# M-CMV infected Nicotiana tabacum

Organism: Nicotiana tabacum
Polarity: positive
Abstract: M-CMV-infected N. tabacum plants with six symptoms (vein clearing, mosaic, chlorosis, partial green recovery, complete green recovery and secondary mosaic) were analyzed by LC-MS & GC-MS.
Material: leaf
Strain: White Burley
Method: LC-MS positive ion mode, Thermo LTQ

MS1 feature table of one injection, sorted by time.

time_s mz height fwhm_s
347 550.2 1.1e4 2
347 664.0 1.0e4 5
347 423.7 9.8e3 4
348 973.8 3.2e4 4
348 979.9 2.0e4 6
348 623.5 1.7e4 3
348 624.7 1.5e4 3
348 929.2 1.3e4 11
348 948.0 1.1e4 5
348 228.3 5.1e4 2
348 408.4 3.4e4 2
348 822.8 1.7e4 4
348 200.1 1.4e4 14
348 825.1 1.2e4 3
348 665.3 9.9e3 5
348 190.2 9.1e3 15
349 585.6 2.6e4 5
349 610.5 2.4e4 4
349 584.6 2.1e4 4
349 879.8 2.1e4 8
349 749.0 1.2e4 7
349 537.3 1.0e4 13
349 609.6 4.4e4 2
349 393.3 1.2e4 3
349 593.3 1.2e4 4
349 516.3 9.8e3 4
349 338.3 9.2e3 3
350 374.3 4.3e4 3
350 379.5 3.7e4 3
350 524.6 2.8e4 2
350 832.8 2.1e4 4
350 882.7 1.5e4 3
350 847.5 1.4e4 4
350 179.4 1.2e4 3
350 540.5 1.1e4 6
350 315.3 1.1e4 6
350 330.4 9.8e3 5
350 384.4 9.5e3 5
350 463.5 9.3e3 4
350 848.9 3.1e4 10
